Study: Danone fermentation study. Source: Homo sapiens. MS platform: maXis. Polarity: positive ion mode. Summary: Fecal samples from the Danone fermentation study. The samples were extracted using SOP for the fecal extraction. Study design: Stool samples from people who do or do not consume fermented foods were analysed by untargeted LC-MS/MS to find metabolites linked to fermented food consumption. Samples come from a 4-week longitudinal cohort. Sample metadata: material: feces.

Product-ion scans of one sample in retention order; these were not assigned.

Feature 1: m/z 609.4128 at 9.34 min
101.0983 : 30
115.0773 : 27
117.0917 : 41
175.1319 : 69
186.1251 : 33
247.8268 : 26
248.1649 : 27
302.2117 : 25
387.2297 : 27
389.2267 : 36
447.2912 : 75
467.8127 : 35
505.3308 : 30
506.3391 : 38
563.3823 : 37
588.5090 : 27
606.3946 : 24
609.4139 : 1000

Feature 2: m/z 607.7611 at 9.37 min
87.0439 : 602
99.0817 : 578
117.0896 : 531
175.1338 : 742
186.1258 : 555
215.1415 : 477
247.8283 : 477
255.1539 : 477
267.1823 : 641
302.2073 : 1000
331.2123 : 484
380.2433 : 531
389.2463 : 625
409.7660 : 508
447.2931 : 633
505.3332 : 805
604.4189 : 492
605.4073 : 734

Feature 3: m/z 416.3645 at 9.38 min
98.1094 : 24
101.0673 : 20
123.0443 : 23
124.0826 : 20
135.0721 : 23
149.0973 : 22
150.0711 : 184
151.0754 : 525
152.0798 : 69
153.0785 : 27
159.1144 : 22
165.0867 : 29
171.9927 : 21
173.1369 : 22
177.0928 : 20
191.1080 : 44
371.0994 : 18
416.3674 : 1000

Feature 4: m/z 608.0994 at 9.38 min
81.0276 : 492
99.0807 : 902
117.0912 : 1000
157.0981 : 746
175.1352 : 508
247.8302 : 697
267.1784 : 574
273.1820 : 590
305.8787 : 590
313.2034 : 443
331.2146 : 459
380.7574 : 762
389.2471 : 664
447.2999 : 459
496.8320 : 426
563.3810 : 459
605.3863 : 680
605.4333 : 647

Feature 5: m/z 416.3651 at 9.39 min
80.9468 : 18
126.1599 : 22
137.0489 : 18
150.0662 : 112
151.0752 : 372
151.1093 : 15
152.0782 : 35
163.1142 : 18
177.0879 : 22
191.1127 : 58
192.1129 : 17
247.1555 : 19
373.3092 : 25
388.3451 : 15
398.3481 : 17
407.9991 : 16
414.2852 : 17
416.3635 : 1000

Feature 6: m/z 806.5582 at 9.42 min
87.0460 : 85
101.0975 : 52
143.0797 : 48
157.1210 : 61
163.0750 : 42
177.1497 : 43
200.1222 : 62
215.1522 : 47
229.1428 : 60
233.1746 : 83
264.1894 : 43
802.6313 : 113
803.5497 : 65
803.6265 : 71
804.0774 : 267
804.4891 : 76
804.5824 : 175
806.5582 : 1000

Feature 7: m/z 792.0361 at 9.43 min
81.0313 : 125
87.0454 : 112
99.0802 : 242
137.1120 : 68
157.1223 : 182
175.1345 : 69
215.1654 : 66
227.2002 : 65
264.1903 : 133
293.1960 : 69
768.5244 : 66
769.0261 : 85
769.5423 : 68
788.5339 : 115
789.0542 : 259
789.5616 : 265
790.0414 : 138
792.0406 : 1000

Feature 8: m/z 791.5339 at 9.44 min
99.0812 : 119
101.0728 : 115
117.0925 : 117
157.1203 : 155
166.1291 : 57
204.1546 : 54
206.1378 : 100
235.1644 : 76
487.3201 : 59
768.5215 : 104
769.0394 : 56
787.5557 : 82
788.5405 : 97
788.6232 : 97
788.8441 : 64
789.0530 : 258
789.5613 : 291
791.5387 : 1000

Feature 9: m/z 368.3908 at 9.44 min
85.1022 : 39
102.0922 : 25
130.1214 : 21
131.0874 : 19
147.1163 : 18
200.1968 : 19
209.0602 : 17
226.1487 : 20
230.2325 : 25
245.2223 : 22
257.2299 : 18
270.2640 : 19
287.1672 : 23
319.7340 : 22
346.8232 : 19
351.3241 : 17
366.1409 : 367
368.3892 : 1000

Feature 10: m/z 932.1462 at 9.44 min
81.0340 : 38
117.0935 : 145
175.1345 : 31
313.1976 : 33
331.2101 : 29
764.9639 : 30
844.5624 : 31
880.6374 : 45
880.9408 : 29
908.1843 : 33
928.1682 : 48
928.6537 : 46
928.7249 : 39
929.1692 : 214
929.6721 : 190
930.1796 : 104
930.6403 : 170
932.1501 : 1000

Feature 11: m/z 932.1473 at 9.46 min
99.0812 : 29
117.0899 : 25
217.1119 : 28
233.1740 : 29
447.2880 : 31
621.4202 : 55
844.5863 : 33
880.2734 : 34
928.1654 : 30
928.6423 : 59
928.6769 : 44
929.1713 : 167
929.6735 : 189
929.7812 : 27
930.1434 : 58
930.1722 : 78
930.6422 : 287
932.1486 : 1000

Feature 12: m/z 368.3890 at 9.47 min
88.0771 : 7
102.0951 : 5
121.1024 : 9
156.1330 : 5
186.1836 : 7
366.1422 : 139
366.2152 : 5
366.3747 : 5
368.3893 : 1000

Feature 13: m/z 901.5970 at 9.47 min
87.0438 : 229
117.0901 : 31
200.1197 : 30
203.1284 : 50
563.3723 : 29
679.4639 : 37
737.5020 : 34
816.0635 : 42
849.5729 : 53
878.5902 : 70
879.1017 : 94
879.5701 : 34
879.6091 : 60
898.6660 : 31
899.1226 : 192
899.5402 : 29
899.6196 : 321
901.6000 : 1000

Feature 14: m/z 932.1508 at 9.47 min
87.0435 : 42
99.0819 : 20
117.0904 : 31
175.1362 : 22
389.2550 : 22
505.3421 : 21
563.3801 : 26
621.4180 : 31
737.4984 : 26
796.5599 : 19
880.2719 : 18
928.1686 : 22
928.6905 : 28
929.1754 : 134
929.6718 : 158
930.1652 : 65
930.6392 : 144
932.1461 : 1000

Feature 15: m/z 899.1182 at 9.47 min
81.0309 : 98
87.0453 : 645
115.0772 : 99
117.0908 : 142
203.1281 : 150
261.1693 : 180
287.1844 : 98
417.2531 : 115
736.5512 : 111
878.6083 : 304
879.1012 : 296
879.6034 : 115
881.5743 : 95
895.1157 : 123
896.6415 : 281
897.1458 : 123
897.6131 : 156
899.1197 : 1000

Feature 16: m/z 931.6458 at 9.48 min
117.0910 : 46
273.1892 : 30
302.2100 : 14
331.2063 : 14
447.2973 : 25
563.3812 : 22
621.4171 : 17
679.4662 : 16
795.5317 : 15
844.0538 : 17
880.6174 : 18
880.9481 : 15
912.6337 : 19
928.6505 : 39
929.1684 : 210
929.5502 : 17
929.6691 : 226
931.6461 : 1000

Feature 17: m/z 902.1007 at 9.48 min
81.0317 : 29
87.0444 : 143
145.0871 : 23
203.1280 : 40
229.1428 : 28
233.1717 : 19
736.5629 : 25
849.5735 : 20
878.5974 : 99
879.0941 : 88
879.6176 : 20
880.0920 : 31
898.9603 : 20
899.1183 : 317
899.2714 : 27
899.6204 : 273
900.1253 : 179
902.1018 : 1000

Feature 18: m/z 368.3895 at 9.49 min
88.0745 : 11
95.0864 : 10
103.0938 : 12
144.1382 : 11
153.1295 : 12
160.9146 : 16
185.8852 : 10
197.9584 : 12
213.0721 : 10
229.2395 : 10
291.7845 : 19
301.7747 : 14
312.3272 : 14
327.1063 : 13
366.0941 : 30
366.1397 : 203
366.3860 : 10
368.3903 : 1000

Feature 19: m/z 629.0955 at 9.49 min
117.0909 : 72
175.1298 : 34
190.9020 : 38
215.1447 : 33
233.1752 : 49
244.1648 : 52
247.8247 : 68
267.1845 : 49
286.8640 : 37
351.2291 : 63
389.2520 : 42
409.2622 : 34
429.2821 : 40
563.3708 : 41
603.4076 : 46
627.4694 : 39
627.5065 : 31
629.0962 : 1000

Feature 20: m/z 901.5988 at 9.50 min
87.0451 : 98
117.0919 : 23
203.1258 : 32
258.1663 : 19
475.2983 : 17
736.5410 : 26
878.5955 : 40
879.0921 : 64
879.5984 : 32
880.1014 : 14
897.6405 : 16
898.6718 : 19
899.0127 : 15
899.1216 : 245
899.3026 : 15
899.6225 : 305
899.9352 : 15
901.5989 : 1000

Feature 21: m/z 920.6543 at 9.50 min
87.0451 : 247
115.0738 : 246
117.0904 : 709
175.1339 : 836
215.1479 : 333
233.1737 : 372
244.1628 : 246
245.9369 : 282
247.9309 : 389
273.1858 : 356
302.2095 : 529
321.9284 : 276
565.9603 : 294
621.4174 : 279
677.9761 : 821
789.9947 : 1000
916.6196 : 781
917.1279 : 633

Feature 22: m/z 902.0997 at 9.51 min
87.0437 : 73
99.0798 : 25
101.0981 : 18
115.0780 : 26
200.1228 : 34
203.1323 : 33
399.2361 : 25
849.5773 : 19
878.5934 : 36
879.0931 : 55
879.6002 : 34
898.9440 : 21
899.1223 : 305
899.2961 : 24
899.5403 : 19
899.6210 : 297
900.1278 : 149
902.1020 : 1000

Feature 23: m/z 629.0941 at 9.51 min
81.0305 : 29
117.0913 : 67
175.1303 : 44
186.1260 : 42
215.1458 : 35
247.8325 : 41
313.2026 : 51
345.2004 : 29
389.2538 : 34
438.2943 : 33
438.7851 : 32
447.2910 : 38
467.3129 : 30
563.3849 : 31
621.4218 : 44
626.5147 : 37
627.4479 : 53
629.0970 : 1000

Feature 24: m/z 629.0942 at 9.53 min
81.0309 : 41
117.0918 : 61
186.1250 : 43
233.1765 : 41
244.1655 : 38
247.8279 : 50
248.1663 : 43
267.1781 : 59
273.1824 : 39
389.2549 : 46
447.2948 : 41
505.3411 : 31
563.3787 : 35
621.4307 : 43
625.5075 : 52
626.5122 : 33
627.4534 : 42
629.0959 : 1000

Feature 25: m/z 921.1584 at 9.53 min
117.0903 : 1000
175.1314 : 543
215.1488 : 390
233.1761 : 421
244.1661 : 546
273.1889 : 581
302.2113 : 475
331.2299 : 434
389.2519 : 384
563.3774 : 418
565.9658 : 494
621.4161 : 423
677.9754 : 730
737.5027 : 448
789.9907 : 978
853.5866 : 439
917.1254 : 491
917.6240 : 689

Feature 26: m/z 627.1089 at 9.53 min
81.0323 : 484
117.0893 : 433
175.1325 : 465
186.1274 : 656
215.1437 : 586
247.8358 : 474
273.1873 : 451
305.8771 : 479
313.1966 : 735
317.1665 : 698
409.2739 : 582
448.2961 : 456
505.3323 : 586
563.3787 : 828
621.4243 : 447
622.4229 : 442
625.5107 : 1000
627.1062 : 567

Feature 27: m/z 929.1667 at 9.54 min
117.0894 : 128
157.1269 : 79
175.1333 : 110
233.1767 : 108
389.2520 : 112
447.2913 : 145
505.3375 : 169
563.3792 : 173
621.4189 : 231
679.4653 : 196
680.4670 : 85
737.5009 : 163
795.5465 : 158
796.5605 : 86
853.5817 : 106
911.6275 : 89
926.6975 : 156
929.1691 : 1000

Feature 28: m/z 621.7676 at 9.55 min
81.0305 : 566
99.0812 : 636
117.0905 : 1000
175.1314 : 604
215.1551 : 501
233.1729 : 431
247.8317 : 956
267.1766 : 933
313.1981 : 378
351.2260 : 364
389.2481 : 745
438.2862 : 414
447.2930 : 425
467.3067 : 364
505.3354 : 408
573.3585 : 507
619.3663 : 938
619.4339 : 443

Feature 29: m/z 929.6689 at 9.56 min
99.0802 : 104
117.0920 : 101
389.2478 : 178
447.2946 : 149
505.3412 : 129
563.3713 : 143
621.4221 : 123
622.4230 : 108
679.4622 : 212
737.5024 : 181
738.5062 : 114
795.5505 : 183
796.5436 : 96
911.6270 : 96
926.7033 : 82
927.1976 : 107
927.7037 : 95
929.6689 : 1000

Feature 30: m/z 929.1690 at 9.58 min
117.0894 : 98
175.1339 : 124
389.2555 : 101
447.2894 : 120
505.3388 : 117
563.3776 : 128
621.4207 : 220
679.4606 : 198
680.4589 : 125
737.5043 : 161
738.5168 : 87
795.5411 : 200
796.5447 : 85
853.5850 : 156
911.6337 : 103
926.6880 : 89
927.1865 : 107
929.1674 : 1000

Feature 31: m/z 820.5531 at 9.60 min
157.1203 : 166
175.1321 : 54
177.1207 : 66
206.1363 : 71
215.1625 : 113
235.1607 : 73
284.8809 : 50
533.4355 : 117
764.5320 : 110
764.8661 : 76
798.0458 : 77
798.5468 : 62
817.6049 : 51
817.7011 : 227
818.0715 : 424
818.5775 : 372
818.6979 : 109
820.5497 : 1000

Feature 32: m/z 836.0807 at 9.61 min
81.0313 : 79
87.0417 : 84
99.0772 : 118
101.0735 : 110
115.0774 : 113
117.0900 : 229
175.1343 : 115
215.1653 : 100
217.2338 : 97
233.1758 : 123
783.5276 : 254
784.2004 : 86
784.5316 : 96
815.0498 : 76
833.1133 : 122
833.5879 : 203
834.1196 : 159
836.0809 : 1000

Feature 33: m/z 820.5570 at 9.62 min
99.0821 : 152
157.1238 : 155
206.1362 : 40
293.2007 : 33
296.2078 : 34
337.0933 : 42
764.1949 : 45
764.8585 : 45
797.5562 : 75
798.0250 : 63
798.5679 : 76
816.6124 : 34
817.5961 : 74
817.7086 : 61
818.0823 : 193
818.5825 : 173
818.7078 : 35
820.5532 : 1000

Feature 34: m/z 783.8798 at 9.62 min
87.0436 : 157
117.0897 : 158
175.1319 : 79
203.1291 : 98
215.1501 : 106
331.2229 : 86
371.2471 : 120
443.2901 : 84
447.2901 : 81
525.8516 : 80
597.4144 : 88
780.5891 : 83
781.2086 : 349
781.3137 : 85
781.5350 : 280
781.8849 : 332
782.2274 : 204
783.8729 : 1000

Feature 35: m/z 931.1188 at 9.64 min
87.0431 : 100
99.0782 : 35
117.0895 : 45
447.2972 : 47
505.3448 : 38
563.3758 : 36
621.4180 : 71
679.4569 : 81
737.5009 : 69
792.5924 : 36
795.5494 : 46
907.6135 : 72
908.1220 : 59
927.6441 : 38
928.1383 : 207
928.6422 : 245
929.1646 : 343
931.1210 : 1000

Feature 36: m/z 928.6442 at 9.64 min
81.0305 : 282
87.0441 : 670
117.0919 : 174
175.1322 : 257
447.2956 : 221
505.3307 : 331
621.4233 : 255
679.4528 : 216
737.5055 : 424
792.5906 : 171
795.5441 : 232
907.6196 : 302
908.1098 : 378
908.6061 : 197
925.6584 : 184
926.1688 : 371
926.6296 : 171
928.6448 : 1000

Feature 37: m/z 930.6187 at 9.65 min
87.0438 : 107
117.0928 : 42
200.1203 : 26
203.1275 : 32
621.4177 : 30
679.4578 : 27
680.4570 : 27
792.5914 : 34
795.5457 : 32
853.5818 : 43
879.1010 : 32
907.6125 : 102
908.1204 : 109
908.6152 : 51
926.6701 : 29
928.1425 : 227
928.6430 : 243
930.6191 : 1000

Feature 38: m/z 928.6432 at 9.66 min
87.0435 : 574
203.1273 : 98
506.3315 : 103
679.4545 : 93
795.5445 : 93
849.5851 : 71
884.6214 : 93
907.6164 : 455
908.1128 : 487
908.6149 : 224
909.1287 : 134
924.0300 : 89
924.6420 : 83
925.6763 : 119
926.1591 : 92
926.6783 : 172
926.7354 : 91
928.6454 : 1000

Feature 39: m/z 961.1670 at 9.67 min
87.0459 : 62
447.2960 : 30
792.5999 : 297
793.6097 : 122
794.5994 : 35
874.1078 : 36
911.6389 : 31
941.9637 : 33
956.7041 : 32
957.3029 : 45
957.6649 : 135
957.7432 : 37
958.1749 : 114
958.6883 : 154
959.0046 : 35
959.2017 : 93
959.6602 : 255
961.1713 : 1000

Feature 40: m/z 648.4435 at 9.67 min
99.0801 : 37
117.0923 : 74
186.1249 : 34
215.1484 : 43
233.1701 : 31
244.1689 : 38
247.8283 : 42
267.1797 : 44
305.8756 : 40
325.2225 : 49
337.1047 : 898
338.1113 : 83
447.2944 : 33
646.1121 : 33
646.4225 : 70
646.4617 : 58
646.9249 : 34
648.4407 : 1000

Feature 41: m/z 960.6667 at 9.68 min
115.0761 : 24
117.0927 : 40
503.3213 : 25
679.4562 : 45
737.5019 : 29
790.5878 : 27
792.6005 : 138
793.5986 : 60
794.5846 : 24
956.7157 : 26
957.1809 : 43
957.3252 : 41
957.6918 : 36
957.7456 : 32
958.1913 : 227
958.6935 : 180
959.0153 : 27
960.6642 : 1000

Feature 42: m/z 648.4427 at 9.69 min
81.0300 : 45
117.0909 : 82
175.1343 : 43
186.1237 : 76
215.1484 : 75
233.1742 : 38
244.1708 : 37
247.8291 : 43
267.1791 : 57
273.1884 : 56
305.8764 : 33
337.1046 : 767
338.1119 : 79
447.2988 : 33
645.5017 : 66
646.7849 : 40
646.9254 : 49
648.4434 : 1000

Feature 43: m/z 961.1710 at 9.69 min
117.0904 : 19
157.1193 : 23
175.1336 : 18
337.0965 : 18
505.3468 : 27
679.4713 : 24
737.4990 : 21
792.5975 : 42
793.6010 : 21
931.1276 : 20
957.1943 : 24
957.6865 : 43
958.0071 : 22
958.1890 : 151
958.6926 : 209
959.1959 : 102
959.6573 : 217
961.1696 : 1000

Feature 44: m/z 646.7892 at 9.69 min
81.0316 : 120
99.0802 : 123
101.0929 : 105
117.0896 : 343
175.1367 : 116
186.1221 : 121
214.1363 : 88
215.1479 : 113
244.1609 : 216
247.8289 : 89
248.1652 : 100
267.1731 : 121
273.1820 : 103
305.8701 : 138
337.1022 : 1000
380.2469 : 109
525.3535 : 98
608.4275 : 132

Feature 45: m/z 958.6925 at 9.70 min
87.0452 : 160
99.0790 : 146
117.0918 : 111
175.1314 : 112
233.1765 : 119
447.2926 : 161
505.3278 : 155
563.3835 : 125
679.4484 : 114
737.4980 : 137
792.5945 : 222
793.6135 : 120
795.5449 : 140
853.5898 : 167
911.6281 : 144
949.6708 : 112
957.1881 : 122
958.6872 : 1000

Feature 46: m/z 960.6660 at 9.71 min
87.0438 : 16
117.0909 : 49
233.1766 : 18
447.2915 : 18
563.3681 : 19
621.4172 : 25
679.4559 : 21
737.4937 : 22
738.5111 : 20
792.6024 : 15
795.5447 : 31
911.6288 : 17
957.6682 : 30
958.1289 : 24
958.1881 : 135
958.6235 : 16
958.6901 : 136
960.6666 : 1000

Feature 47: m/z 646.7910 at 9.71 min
81.0313 : 168
117.0897 : 148
157.1034 : 123
186.1292 : 119
233.1702 : 109
247.8311 : 139
267.1743 : 106
302.2020 : 115
313.1965 : 98
325.2199 : 128
337.1039 : 1000
371.2513 : 108
409.2690 : 121
447.2953 : 170
563.3772 : 116
608.4191 : 123
612.4152 : 103
643.4888 : 133

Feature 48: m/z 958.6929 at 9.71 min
99.0816 : 179
117.0904 : 268
175.1346 : 169
233.1727 : 172
387.2339 : 148
389.2588 : 297
447.2906 : 176
505.3392 : 144
563.3829 : 351
621.4144 : 268
679.4593 : 254
737.5053 : 358
795.5355 : 155
853.5811 : 169
911.6401 : 212
956.2072 : 123
957.1869 : 270
958.6906 : 1000

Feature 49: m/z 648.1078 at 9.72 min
81.0306 : 25
101.0710 : 28
117.0899 : 43
175.1343 : 40
186.1237 : 46
215.1457 : 44
233.1740 : 32
267.1816 : 41
305.8744 : 32
325.2213 : 30
337.1050 : 270
338.1098 : 37
389.2486 : 25
447.2924 : 25
496.3318 : 26
640.7778 : 25
646.4515 : 47
648.1071 : 1000

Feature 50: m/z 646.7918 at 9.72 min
99.0790 : 207
101.0705 : 191
117.0906 : 426
233.1730 : 246
244.1693 : 185
267.1736 : 219
273.1864 : 260
286.8592 : 238
302.2065 : 214
305.8742 : 199
331.2080 : 181
337.1048 : 1000
389.2581 : 170
409.7739 : 188
447.2928 : 404
563.3776 : 270
621.4167 : 167
646.8003 : 180

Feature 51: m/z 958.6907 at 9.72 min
81.0303 : 203
87.0434 : 125
99.0793 : 119
115.0739 : 197
175.1331 : 224
447.2951 : 167
505.3326 : 185
563.3748 : 184
621.4189 : 342
622.4253 : 144
679.4588 : 427
737.4952 : 142
738.5054 : 160
795.5442 : 158
853.5823 : 162
956.0070 : 139
956.2009 : 118
958.6895 : 1000

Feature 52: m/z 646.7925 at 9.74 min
81.0313 : 321
87.0455 : 230
101.0724 : 225
117.0933 : 410
175.1339 : 267
186.1253 : 365
233.1755 : 212
267.1775 : 278
305.8720 : 269
337.1047 : 1000
389.2524 : 187
438.2917 : 201
447.2942 : 269
467.3090 : 247
505.3385 : 226
563.3736 : 275
621.4186 : 388
646.7976 : 440

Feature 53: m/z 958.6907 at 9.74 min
117.0907 : 134
175.1356 : 102
233.1737 : 73
389.2539 : 91
505.3309 : 127
563.3804 : 161
621.4133 : 102
622.4224 : 82
679.4624 : 93
737.5026 : 129
795.5538 : 134
853.5880 : 74
911.6213 : 94
912.6335 : 78
956.2241 : 130
956.7324 : 77
957.1584 : 167
958.6930 : 1000

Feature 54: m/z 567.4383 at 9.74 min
133.0734 : 65
138.0676 : 65
232.9553 : 59
282.2787 : 678
283.1694 : 385
283.2841 : 59
284.2839 : 61
299.2730 : 99
299.3010 : 79
309.3400 : 97
310.3126 : 745
311.3120 : 103
327.3341 : 115
337.1028 : 65
461.2137 : 61
565.3581 : 75
565.5673 : 520
567.4427 : 1000

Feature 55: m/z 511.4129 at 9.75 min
123.0855 : 9
142.9371 : 52
158.9625 : 9
160.9445 : 8
189.0906 : 9
226.2253 : 8
227.1410 : 121
228.1444 : 13
253.2545 : 10
254.2468 : 31
282.2883 : 12
283.1778 : 9
299.3117 : 8
492.4868 : 11
509.3202 : 12
509.4456 : 12
509.5008 : 34
511.4124 : 1000

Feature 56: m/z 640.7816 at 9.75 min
81.0308 : 599
99.0814 : 333
117.0904 : 990
175.1349 : 605
215.1463 : 608
233.1779 : 459
244.1662 : 411
247.8320 : 515
267.1816 : 644
389.2411 : 372
409.2635 : 557
438.2889 : 547
438.7912 : 382
447.2933 : 372
496.3315 : 579
563.3707 : 353
638.0863 : 689
638.4301 : 1000

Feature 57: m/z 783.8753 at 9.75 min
87.0448 : 45
117.0909 : 57
255.1571 : 29
331.2157 : 35
409.2646 : 54
438.2905 : 56
447.2975 : 51
467.3139 : 29
496.3282 : 50
563.3694 : 51
621.4229 : 38
737.5026 : 46
780.5628 : 72
781.2083 : 84
781.5293 : 107
781.8843 : 151
782.2154 : 248
783.8753 : 1000

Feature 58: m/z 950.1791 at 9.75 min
99.0821 : 270
117.0907 : 820
175.1326 : 627
215.1494 : 373
233.1765 : 271
244.1690 : 263
273.1891 : 375
302.2068 : 280
563.3801 : 370
621.4228 : 252
679.4637 : 370
737.5007 : 548
795.5377 : 280
853.5786 : 259
945.6604 : 317
946.1458 : 1000
946.6410 : 723
947.1497 : 373

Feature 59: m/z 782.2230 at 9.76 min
101.0716 : 220
117.0925 : 211
215.1434 : 250
344.9047 : 241
389.2542 : 267
409.2656 : 239
439.2786 : 209
467.3130 : 211
496.3305 : 207
583.8937 : 197
612.4279 : 214
679.4669 : 246
776.2226 : 202
776.5433 : 190
779.5197 : 457
780.2400 : 267
780.5276 : 253
782.2208 : 1000

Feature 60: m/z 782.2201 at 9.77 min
81.0311 : 219
87.0436 : 322
117.0929 : 339
157.1221 : 273
175.1313 : 324
247.8313 : 217
389.2531 : 271
409.2653 : 279
438.2853 : 231
467.3096 : 333
467.8122 : 215
496.3296 : 344
525.3496 : 208
554.8740 : 208
737.4966 : 279
779.5140 : 304
780.5721 : 288
782.2184 : 1000

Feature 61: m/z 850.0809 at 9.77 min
87.0426 : 68
99.0775 : 76
365.1379 : 69
429.2703 : 64
511.4087 : 74
530.3403 : 54
569.3468 : 54
590.4385 : 59
805.5302 : 112
807.9523 : 55
808.0013 : 149
826.5745 : 170
827.0722 : 150
828.0805 : 60
847.0977 : 207
847.5995 : 294
848.0939 : 101
850.0754 : 1000

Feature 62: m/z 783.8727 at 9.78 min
81.0306 : 40
87.0443 : 82
99.0823 : 42
117.0923 : 82
175.1320 : 57
389.2528 : 47
409.2769 : 62
447.3041 : 53
496.3288 : 50
525.3489 : 55
563.3787 : 39
583.3932 : 46
679.4622 : 42
737.4943 : 45
781.5435 : 87
781.8846 : 202
782.2238 : 216
783.8745 : 1000

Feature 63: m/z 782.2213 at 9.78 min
81.0300 : 150
87.0440 : 254
99.0817 : 228
117.0901 : 231
175.1305 : 145
186.1252 : 194
380.2532 : 168
389.2549 : 222
447.3015 : 172
496.3274 : 197
505.3332 : 168
554.3923 : 154
583.3876 : 168
737.4937 : 268
779.5381 : 153
780.2341 : 176
780.5745 : 203
782.2198 : 1000

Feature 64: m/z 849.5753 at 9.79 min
87.0422 : 41
157.1254 : 58
285.1738 : 41
371.2512 : 36
679.5952 : 32
764.9645 : 41
805.5273 : 47
808.0029 : 42
808.9996 : 79
826.5731 : 86
827.0668 : 114
827.5804 : 71
845.5922 : 85
846.0623 : 59
846.6162 : 36
847.0916 : 179
847.5964 : 268
849.5728 : 1000

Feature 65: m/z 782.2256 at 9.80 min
99.0803 : 400
117.0907 : 354
157.1222 : 301
175.1296 : 377
244.1643 : 385
273.1840 : 420
380.2469 : 278
409.2734 : 394
467.3097 : 368
525.3468 : 455
621.4126 : 290
737.5077 : 435
738.5151 : 281
776.2162 : 290
779.5212 : 385
779.5956 : 394
780.5649 : 612
782.2297 : 1000

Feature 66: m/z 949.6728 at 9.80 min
87.0424 : 718
99.0800 : 425
117.0906 : 1000
157.1242 : 487
175.1320 : 524
233.1754 : 407
273.1873 : 884
331.2287 : 429
505.3414 : 509
563.3676 : 358
621.4128 : 427
679.4619 : 442
737.5057 : 483
795.5391 : 476
853.5911 : 455
945.6363 : 474
946.1382 : 517
946.6404 : 474

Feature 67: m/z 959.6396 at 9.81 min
87.0441 : 104
117.0918 : 99
447.2906 : 77
505.3383 : 75
563.3727 : 53
621.4167 : 62
679.4572 : 83
738.5070 : 55
795.5452 : 101
853.5858 : 73
936.6390 : 77
937.1458 : 89
937.6421 : 74
955.7123 : 77
956.2126 : 80
957.1672 : 353
957.6608 : 426
959.6431 : 1000

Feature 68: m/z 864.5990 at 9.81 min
99.0774 : 129
101.0698 : 158
117.0899 : 108
331.2020 : 111
366.1376 : 101
581.4059 : 122
602.4102 : 104
860.2366 : 193
860.5919 : 221
860.7113 : 141
860.9255 : 503
861.2418 : 332
861.6181 : 113
861.6758 : 169
861.9149 : 115
862.1274 : 205
862.6156 : 181
864.5962 : 1000

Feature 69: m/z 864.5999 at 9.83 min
87.0436 : 60
157.1235 : 50
158.1210 : 53
175.1240 : 56
229.1433 : 56
322.7238 : 55
371.2382 : 50
783.8784 : 70
844.5758 : 54
860.2366 : 73
860.5864 : 184
860.9202 : 165
861.2512 : 63
861.5933 : 63
861.6687 : 71
862.1155 : 114
862.6230 : 255
864.5967 : 1000

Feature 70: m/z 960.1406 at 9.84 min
87.0436 : 66
175.1325 : 33
389.2634 : 36
447.2893 : 38
621.4186 : 31
679.4623 : 46
737.5010 : 40
795.5398 : 37
936.6403 : 58
937.1412 : 63
937.6464 : 29
938.1443 : 31
956.2101 : 33
956.6981 : 28
957.1620 : 238
957.6663 : 286
958.1828 : 421
960.1436 : 1000

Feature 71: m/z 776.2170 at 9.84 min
87.0449 : 1000
99.0789 : 469
117.0933 : 601
157.1230 : 690
186.1254 : 624
247.8289 : 526
409.2689 : 438
409.7728 : 429
438.7918 : 562
447.2958 : 801
467.3134 : 717
496.3382 : 562
505.3343 : 717
563.3779 : 588
564.3851 : 416
621.4158 : 438
679.4651 : 509
737.5049 : 911

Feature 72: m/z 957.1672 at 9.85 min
87.0439 : 640
99.0801 : 151
117.0900 : 299
203.1295 : 148
389.2556 : 180
505.3398 : 275
563.3698 : 187
621.4150 : 168
679.4570 : 187
737.5029 : 239
795.5463 : 171
796.5460 : 138
911.6296 : 145
936.6436 : 407
937.1464 : 334
937.6475 : 315
955.2065 : 185
957.1675 : 1000

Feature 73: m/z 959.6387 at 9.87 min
87.0433 : 106
101.0971 : 21
447.2916 : 23
505.3412 : 31
563.3785 : 35
621.4175 : 21
737.4979 : 32
795.5457 : 23
853.5875 : 26
936.6445 : 57
937.1450 : 78
937.6346 : 36
955.6841 : 25
956.2131 : 30
957.1669 : 303
957.6687 : 311
957.9955 : 28
959.6414 : 1000

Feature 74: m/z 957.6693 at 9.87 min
87.0439 : 865
99.0803 : 121
203.1292 : 129
505.3310 : 154
563.3896 : 134
621.4233 : 211
679.4682 : 230
737.4953 : 264
795.5427 : 239
853.6003 : 121
936.6401 : 483
937.1332 : 386
937.6372 : 228
954.6780 : 216
954.7419 : 130
955.1940 : 253
955.6997 : 218
957.6599 : 1000
